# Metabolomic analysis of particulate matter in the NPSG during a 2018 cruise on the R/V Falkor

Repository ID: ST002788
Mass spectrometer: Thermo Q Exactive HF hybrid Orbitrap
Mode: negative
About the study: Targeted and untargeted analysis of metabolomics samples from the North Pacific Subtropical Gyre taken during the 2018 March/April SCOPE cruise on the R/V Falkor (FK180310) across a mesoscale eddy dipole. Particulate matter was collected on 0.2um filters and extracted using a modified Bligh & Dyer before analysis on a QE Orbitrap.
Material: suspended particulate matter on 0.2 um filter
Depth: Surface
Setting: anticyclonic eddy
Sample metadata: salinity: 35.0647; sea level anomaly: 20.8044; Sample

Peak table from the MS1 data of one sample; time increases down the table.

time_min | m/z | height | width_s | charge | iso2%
17.02 | 60.974 | 1.8e5 | 88 | - | -
17.02 | 346.872 | 1.5e5 | 16 | - | -
17.02 | 87.019 | 9.1e4 | 13 | - | -
17.04 | 110.043 | 1.7e5 | 18 | - | -
17.05 | 61.036 | 1.7e5 | 12 | - | -
17.05 | 215.093 | 1.3e5 | 27 | - | -
17.05 | 94.963 | 1.2e5 | 19 | - | -
17.07 | 135.982 | 1.0e5 | 27 | - | -
17.08 | 123.055 | 5.3e5 | 9 | - | -
17.08 | 65.997 | 5.2e5 | 7 | - | -
17.08 | 93.008 | 4.2e5 | 7 | - | -
17.08 | 90.009 | 3.2e5 | 5 | - | -
17.08 | 111.055 | 3.2e5 | 10 | - | -
17.08 | 111.019 | 3.1e5 | 8 | - | -
17.08 | 172.062 | 2.7e5 | 6 | - | -
17.08 | 173.083 | 2.6e5 | 7 | - | -
17.08 | 94.029 | 2.4e5 | 9 | - | -
17.08 | 80.916 | 2.3e5 | 52 | - | -
17.08 | 96.008 | 2.2e5 | 10 | - | -
17.08 | 134.071 | 2.1e5 | 11 | - | -
17.08 | 67.029 | 2.1e5 | 13 | - | -
17.08 | 96.056 | 2.0e5 | 10 | - | -
17.08 | 60.957 | 1.9e5 | 9 | - | -
17.08 | 140.046 | 1.9e5 | 8 | - | -
17.08 | 76.003 | 1.7e5 | 6 | - | -
17.08 | 135.030 | 1.6e5 | 8 | - | -
17.08 | 139.050 | 1.5e5 | 31 | - | -
17.08 | 164.082 | 1.5e5 | 17 | - | -
17.08 | 228.089 | 1.4e5 | 11 | - | -
17.08 | 213.089 | 1.4e5 | 22 | - | -
17.08 | 165.077 | 1.3e5 | 28 | - | -
17.08 | 179.057 | 1.2e5 | 10 | - | -
17.08 | 174.078 | 1.1e5 | 7 | - | -
17.08 | 117.019 | 9.9e4 | 18 | - | -
17.08 | 110.024 | 9.8e4 | 10 | - | -
17.08 | 126.030 | 9.7e4 | 8 | - | -
17.08 | 135.067 | 8.9e4 | 9 | - | -
17.10 | 121.051 | 7.0e5 | 5 | - | -
17.10 | 118.040 | 6.8e5 | 8 | - | -
17.10 | 81.045 | 6.7e5 | 10 | - | -
17.10 | 175.062 | 5.9e5 | 6 | - | -
17.10 | 82.040 | 5.9e5 | 9 | - | -
17.10 | 110.035 | 5.9e5 | 4 | - | -
17.10 | 108.019 | 5.8e5 | 4 | - | -
17.10 | 157.051 | 5.8e5 | 7 | - | -
17.10 | 133.051 | 5.6e5 | 5 | - | -
17.10 | 159.067 | 5.5e5 | 5 | - | -
17.10 | 95.024 | 5.4e5 | 6 | - | -
17.10 | 150.066 | 5.3e5 | 6 | - | -
17.10 | 124.051 | 5.0e5 | 6 | - | -
17.10 | 162.067 | 4.7e5 | 4 | - | -
17.10 | 189.078 | 4.6e5 | 4 | - | -
17.10 | 86.024 | 4.6e5 | 10 | - | -
17.10 | 125.035 | 4.5e5 | 4 | - | -
17.10 | 138.066 | 4.2e5 | 4 | - | -
17.10 | 186.078 | 3.9e5 | 5 | - | -
17.10 | 137.035 | 3.9e5 | 6 | - | -
17.10 | 147.067 | 3.8e5 | 4 | - | -
17.10 | 98.024 | 3.8e5 | 10 | - | -
17.10 | 149.046 | 3.5e5 | 7 | - | -
17.10 | 119.024 | 3.4e5 | 4 | - | -
17.10 | 69.008 | 3.2e5 | 6 | - | -
17.10 | 177.078 | 3.0e5 | 6 | - | -
17.10 | 161.046 | 3.0e5 | 6 | - | -
17.10 | 97.040 | 3.0e5 | 10 | - | -
17.10 | 133.040 | 2.9e5 | 8 | - | -
17.10 | 146.035 | 2.8e5 | 6 | - | -
17.10 | 96.911 | 2.8e5 | 4 | - | -
17.10 | 198.078 | 2.8e5 | 8 | - | -
17.10 | 202.073 | 2.8e5 | 7 | - | -
17.10 | 160.051 | 2.8e5 | 7 | - | -
17.10 | 152.046 | 2.6e5 | 5 | - | -
17.10 | 173.046 | 2.5e5 | 8 | - | -
17.10 | 99.019 | 2.5e5 | 10 | - | -
17.10 | 94.004 | 2.5e5 | 6 | - | -
17.10 | 116.024 | 2.5e5 | 13 | - | -
17.10 | 150.030 | 2.4e5 | 4 | - | -
17.10 | 113.035 | 2.4e5 | 9 | - | -
17.10 | 108.056 | 2.3e5 | 15 | - | -
17.10 | 94.913 | 2.3e5 | 9 | - | -
17.10 | 190.073 | 2.2e5 | 6 | - | -
17.10 | 191.057 | 2.2e5 | 7 | - | -
17.10 | 123.019 | 2.1e5 | 6 | - | -
17.10 | 160.062 | 2.1e5 | 6 | - | -
17.10 | 201.077 | 2.1e5 | 14 | - | -
17.10 | 120.019 | 1.9e5 | 8 | - | -
17.10 | 183.067 | 1.9e5 | 8 | - | -
17.10 | 98.035 | 1.8e5 | 16 | - | -
17.10 | 216.089 | 1.7e5 | 12 | - | -
17.10 | 166.061 | 1.6e5 | 27 | - | -
17.10 | 178.062 | 1.6e5 | 8 | - | -
17.10 | 127.050 | 1.6e5 | 12 | - | -
17.10 | 147.030 | 1.5e5 | 14 | - | -
17.10 | 137.046 | 1.5e5 | 6 | - | -
17.10 | 193.073 | 1.5e5 | 9 | - | -
17.10 | 219.088 | 1.5e5 | 6 | - | -
17.10 | 135.019 | 1.5e5 | 6 | - | -
17.10 | 100.039 | 1.4e5 | 17 | - | -
17.10 | 210.078 | 1.3e5 | 11 | - | -
17.10 | 184.062 | 1.2e5 | 11 | - | -
